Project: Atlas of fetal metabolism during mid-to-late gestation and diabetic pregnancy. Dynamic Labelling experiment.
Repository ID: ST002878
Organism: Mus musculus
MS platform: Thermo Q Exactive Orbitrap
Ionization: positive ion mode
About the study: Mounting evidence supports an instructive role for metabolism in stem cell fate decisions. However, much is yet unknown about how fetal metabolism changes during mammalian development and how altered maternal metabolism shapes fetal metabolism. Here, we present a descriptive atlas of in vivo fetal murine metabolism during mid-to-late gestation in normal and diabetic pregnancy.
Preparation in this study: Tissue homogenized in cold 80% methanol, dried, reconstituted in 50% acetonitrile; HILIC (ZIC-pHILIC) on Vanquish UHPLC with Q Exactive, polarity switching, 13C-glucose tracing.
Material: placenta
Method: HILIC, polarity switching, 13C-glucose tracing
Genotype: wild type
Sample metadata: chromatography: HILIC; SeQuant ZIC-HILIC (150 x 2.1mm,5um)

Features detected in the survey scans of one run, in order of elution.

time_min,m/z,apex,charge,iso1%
25.28,272.2576,2.5e3,-,-
25.28,284.1677,2.4e3,-,-
25.33,146.0809,2.8e3,-,-
25.33,134.0711,2.4e3,-,-
25.39,109.1014,4.4e4,-,-
25.39,212.1045,1.2e4,-,-
25.39,217.1582,2.4e3,-,-
25.39,260.9057,2.2e3,-,-
25.45,504.8597,2.8e3,-,-
25.45,255.2310,2.7e3,-,-
25.45,461.9457,2.4e3,-,-
25.45,331.0010,2.4e3,-,-
25.45,409.2124,2.1e3,-,-
25.50,112.1247,4.5e3,-,-
25.50,280.1615,2.6e3,-,-
25.50,128.0817,2.6e3,-,-
25.50,148.1117,2.5e3,-,-
25.50,159.0762,2.2e3,-,-
25.56,120.0808,2.7e3,-,-
25.56,207.1740,2.5e3,-,-
25.56,202.1069,2.5e3,-,-
25.56,170.0808,2.1e3,-,-
25.62,408.8719,2.9e3,-,-
25.62,108.0447,2.3e3,-,-
25.62,482.4033,2.2e3,-,-
25.73,100.0760,4.5e4,-,-
25.73,202.2161,1.6e4,-,-
25.73,253.2154,2.6e3,-,-
25.73,399.2112,1.9e3,-,-
25.78,91.0546,2.2e4,-,-
25.78,228.2678,4.6e3,-,-
25.78,179.1063,3.0e3,-,-
25.78,85.0652,2.6e3,-,-
25.78,400.8859,2.5e3,-,-
25.78,237.1842,2.1e3,-,-
25.78,178.0351,2.0e3,-,-
25.89,95.0858,9.6e4,-,-
25.89,90.0917,4.4e4,-,-
25.89,112.1085,4.0e4,1,7
25.89,212.0808,6.2e3,-,-
25.89,150.1122,2.8e3,-,-
25.89,308.1959,2.7e3,-,-
25.89,214.2525,2.5e3,-,-
25.89,151.0751,2.2e3,-,-
25.89,371.3145,2.1e3,-,-
25.89,159.1570,1.8e3,-,-
25.95,284.1487,2.9e3,-,-
26.01,152.0703,2.6e3,-,-
26.01,163.1155,2.5e3,-,-
26.01,184.1328,2.5e3,-,-
26.01,213.1479,2.4e3,-,-
26.01,112.1292,2.3e3,-,-
26.01,283.1736,2.1e3,-,-
26.01,304.9245,2.1e3,-,-
26.06,112.1082,3.7e4,-,-
26.06,171.1015,3.9e3,-,-
26.06,139.0863,2.9e3,-,-
26.12,429.0586,2.6e4,1,26
26.18,95.0607,5.1e4,-,-
26.18,187.2245,1.1e4,-,-
26.18,126.0661,2.5e3,-,-
26.18,318.1537,2.2e3,-,-
26.18,194.1286,2.2e3,-,-
26.18,194.0889,2.1e3,-,-
26.18,336.1990,2.1e3,-,-
26.23,90.0917,4.5e4,-,-
26.23,328.2010,3.0e3,-,-
26.23,141.0656,2.6e3,-,-
26.23,170.0809,2.6e3,-,-
26.23,199.1326,2.0e3,-,-
26.29,174.1849,4.6e3,-,-
26.29,309.1799,2.8e3,-,-
26.29,270.1326,2.7e3,-,-
26.35,158.1900,7.1e3,-,-
26.35,112.0949,2.7e3,-,-
26.40,186.2213,7.0e4,-,-
26.40,101.0712,3.0e3,-,-
26.40,157.1221,3.0e3,-,-
26.40,207.1740,2.6e3,-,-
26.46,95.0607,5.1e4,-,-
26.46,90.0917,4.8e4,-,-
26.46,155.1176,3.0e3,-,-
26.46,409.2128,2.2e3,-,-
26.51,95.0859,9.3e4,-,-
26.51,100.0760,4.4e4,-,-
26.51,196.0965,3.1e3,-,-
26.51,169.0969,2.9e3,-,-
26.51,212.1271,2.9e3,-,-
26.51,246.1329,2.6e3,-,-
26.51,159.0761,2.4e3,-,-
26.51,195.1741,2.2e3,-,-
26.57,91.0546,2.3e4,-,-
26.57,171.1013,4.0e3,-,-
26.57,210.9621,2.8e3,-,-
26.57,231.1335,2.8e3,-,-
26.57,162.0758,2.7e3,-,-
26.57,252.9965,2.3e3,-,-
26.63,149.0959,3.3e3,-,-
26.63,299.2572,3.3e3,-,-
26.63,224.0912,3.0e3,-,-
26.63,254.1742,2.5e3,-,-
26.63,195.1127,2.4e3,-,-
26.74,238.1543,2.4e3,-,-
26.74,284.1679,2.3e3,-,-
26.80,95.0859,9.6e4,-,-
26.80,100.0760,4.6e4,-,-
26.80,136.0213,4.3e4,-,-
26.80,112.1082,4.2e4,-,-
26.80,664.4542,3.1e3,-,-
26.80,224.1274,2.8e3,-,-
26.80,200.1279,2.8e3,-,-
26.80,331.0014,2.4e3,-,-
26.85,232.1174,3.3e3,-,-
26.85,513.9435,2.9e3,-,-
26.85,147.0763,2.6e3,-,-
26.85,194.0797,2.3e3,-,-
26.90,262.1235,3.6e3,-,-
26.90,255.2310,3.1e3,-,-
26.90,96.0448,3.1e3,-,-
26.90,271.2258,2.8e3,-,-
26.90,214.1068,2.5e3,-,-
26.96,163.0386,3.0e3,-,-
26.96,196.0965,2.5e3,-,-
27.01,212.1272,3.4e3,-,-
27.01,168.1017,3.1e3,-,-
27.01,150.0911,2.8e3,-,-
27.07,120.0556,2.1e3,-,-
27.18,241.2157,2.9e3,-,-
27.18,526.4297,2.6e3,-,-
27.23,144.9819,4.5e4,-,-
27.23,136.0214,4.2e4,-,-
27.23,318.1535,3.0e3,-,-
27.23,392.2862,2.9e3,-,-
27.23,541.9818,2.1e3,-,-
27.23,114.1126,1.9e3,-,-
27.29,104.0709,1.1e5,-,-
27.29,90.0917,5.2e4,-,-
27.29,130.1532,7.5e3,-,-
27.29,212.0804,6.6e3,-,-
27.29,422.1828,3.4e3,-,-
27.29,197.1169,2.7e3,-,-
27.29,131.0814,2.4e3,-,-
27.29,275.2572,2.2e3,-,-
27.35,233.1894,2.2e3,-,-
27.40,162.0758,2.9e3,-,-
27.40,452.3197,2.6e3,-,-
27.40,615.9878,2.5e3,-,-
27.40,181.1584,2.4e3,-,-
27.46,253.1790,3.3e3,-,-
27.46,680.4773,2.9e3,-,-
27.46,151.0752,2.7e3,-,-
27.46,253.1540,2.6e3,-,-
27.52,100.0760,4.4e4,-,-
27.52,140.0816,2.2e3,-,-
27.57,148.0966,2.3e3,-,-
27.62,97.0764,3.2e3,-,-
27.62,98.0716,2.6e3,-,-
27.68,130.1539,1.0e4,-,-
27.68,382.0388,3.2e3,-,-
27.74,227.2475,3.3e3,-,-
27.74,381.8792,2.4e3,-,-
27.79,95.0859,1.0e5,-,-
27.79,90.0917,5.8e4,-,-
